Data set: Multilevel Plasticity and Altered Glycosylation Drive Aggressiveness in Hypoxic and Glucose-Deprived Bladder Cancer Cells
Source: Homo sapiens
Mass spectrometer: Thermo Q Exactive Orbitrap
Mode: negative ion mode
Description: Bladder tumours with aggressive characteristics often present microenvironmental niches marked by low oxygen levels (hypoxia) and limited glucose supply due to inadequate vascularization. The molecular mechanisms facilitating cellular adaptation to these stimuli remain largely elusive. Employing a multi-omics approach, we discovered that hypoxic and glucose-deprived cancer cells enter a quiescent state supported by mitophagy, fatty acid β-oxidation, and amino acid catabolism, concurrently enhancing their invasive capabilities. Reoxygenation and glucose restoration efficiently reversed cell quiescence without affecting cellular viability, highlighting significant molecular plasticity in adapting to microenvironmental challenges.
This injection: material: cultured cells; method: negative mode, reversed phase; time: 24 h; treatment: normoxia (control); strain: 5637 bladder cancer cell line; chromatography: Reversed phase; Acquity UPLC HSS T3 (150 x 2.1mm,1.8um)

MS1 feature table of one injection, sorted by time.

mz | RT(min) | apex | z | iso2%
286.9713 | 0.82 | 1.1e6 | - | -
286.8201 | 0.82 | 1.1e6 | - | -
257.8118 | 0.82 | 9.6e5 | - | -
390.8054 | 0.82 | 9.6e5 | - | -
395.9538 | 0.82 | 9.2e5 | - | -
392.8026 | 0.82 | 9.1e5 | - | -
344.7790 | 0.82 | 8.9e5 | - | -
390.7580 | 0.82 | 8.9e5 | - | -
165.0399 | 0.82 | 8.3e5 | - | -
386.7640 | 0.82 | 8.0e5 | - | -
226.8165 | 0.82 | 7.7e5 | - | -
404.7351 | 0.82 | 7.3e5 | - | -
322.0454 | 0.82 | 7.2e5 | - | -
216.8811 | 0.82 | 7.0e5 | - | -
292.8283 | 0.82 | 7.0e5 | - | -
301.9256 | 0.82 | 7.0e5 | - | -
228.8611 | 0.82 | 6.9e5 | - | -
132.9455 | 0.84 | 8.4e6 | - | -
274.8879 | 0.84 | 4.1e6 | - | -
185.0220 | 0.84 | 2.2e6 | - | -
332.8467 | 0.84 | 2.1e6 | - | -
308.0995 | 0.84 | 2.0e6 | - | -
251.9896 | 0.84 | 1.8e6 | - | -
170.9017 | 0.84 | 1.6e6 | - | -
136.9169 | 0.84 | 1.5e6 | - | -
334.8437 | 0.84 | 1.5e6 | - | -
266.0054 | 0.84 | 1.4e6 | - | -
276.8848 | 0.84 | 1.3e6 | - | -
243.9666 | 0.84 | 1.2e6 | - | -
662.1043 | 0.84 | 1.0e6 | - | -
720.0632 | 0.84 | 7.9e5 | - | -
540.0553 | 0.84 | 7.3e5 | - | -
187.0191 | 0.84 | 6.9e5 | - | -
290.8618 | 0.84 | 6.8e5 | - | -
348.8207 | 0.84 | 6.8e5 | - | -
306.0774 | 0.86 | 8.2e7 | - | -
135.0303 | 0.86 | 2.4e7 | 1 | -
346.0567 | 0.86 | 8.5e6 | 1 | -
323.0294 | 0.86 | 8.4e6 | 1 | -
362.0519 | 0.86 | 5.9e6 | - | -
444.0341 | 0.86 | 1.4e6 | - | -
404.0157 | 0.86 | 1.4e6 | - | -
259.8088 | 0.86 | 8.9e5 | - | -
275.0893 | 0.86 | 8.4e5 | - | -
421.0066 | 0.86 | 8.3e5 | - | -
466.0160 | 0.86 | 7.5e5 | - | -
380.9885 | 0.86 | 7.4e5 | - | -
197.8078 | 0.88 | 1.4e8 | 1 | 48
195.8109 | 0.88 | 1.2e8 | - | -
133.0134 | 0.88 | 1.7e7 | - | -
201.8019 | 0.88 | 1.5e7 | - | -
193.8155 | 0.88 | 6.7e6 | - | -
320.0632 | 0.88 | 3.4e6 | - | -
111.0190 | 0.88 | 3.1e6 | - | -
128.0345 | 0.88 | 2.7e6 | - | -
365.0513 | 0.88 | 1.8e6 | 1 | -
302.0526 | 0.88 | 1.4e6 | - | -
203.7990 | 0.88 | 1.2e6 | - | -
342.0452 | 0.88 | 9.6e5 | - | -
89.0233 | 0.90 | 8.3e6 | 1 | -
198.9177 | 0.90 | 2.4e6 | - | -
394.8472 | 0.90 | 1.0e6 | - | -
232.9027 | 0.90 | 8.6e5 | - | -
224.8664 | 0.90 | 7.1e5 | - | -
348.9715 | 0.90 | 6.7e5 | - | -
216.9285 | 0.92 | 7.2e6 | - | -
229.0121 | 0.92 | 7.0e6 | - | -
336.8883 | 0.92 | 2.4e6 | - | -
144.8690 | 0.92 | 1.4e6 | - | -
222.8424 | 0.92 | 1.3e6 | 1 | 67
146.8661 | 0.92 | 1.3e6 | - | -
159.8446 | 0.92 | 9.2e5 | - | -
146.9824 | 0.92 | 8.3e5 | - | -
208.8669 | 0.92 | 6.5e5 | - | -
160.8416 | 0.94 | 6.3e7 | - | -
162.8385 | 0.94 | 5.9e7 | - | -
194.9464 | 0.94 | 6.5e6 | - | -
176.9356 | 0.94 | 4.7e6 | - | -
314.9063 | 0.94 | 2.6e6 | - | -
206.8698 | 0.94 | 1.0e6 | - | -
284.8433 | 0.94 | 9.3e5 | - | -
78.9579 | 0.96 | 3.6e6 | - | -
606.0763 | 0.96 | 2.0e6 | 1 | -
565.0493 | 0.96 | 9.3e5 | - | -
96.9685 | 0.98 | 4.6e7 | - | -
96.9592 | 0.98 | 8.8e6 | - | -
161.8419 | 0.98 | 2.5e6 | 1 | -
216.9193 | 0.98 | 1.9e6 | - | -
87.0076 | 0.98 | 1.2e6 | - | -
115.0027 | 0.98 | 1.1e6 | - | -
154.9183 | 0.98 | 1.0e6 | - | -
117.0184 | 1.00 | 9.1e5 | - | -
213.8893 | 1.00 | 7.7e5 | - | -
228.0645 | 1.05 | 7.4e5 | - | -
255.8228 | 1.07 | 3.1e6 | - | -
257.8198 | 1.07 | 3.0e6 | - | -
119.9461 | 1.07 | 1.3e6 | - | -
259.8169 | 1.07 | 9.4e5 | - | -
164.9565 | 1.09 | 9.8e5 | - | -
179.8415 | 1.13 | 1.9e6 | - | -
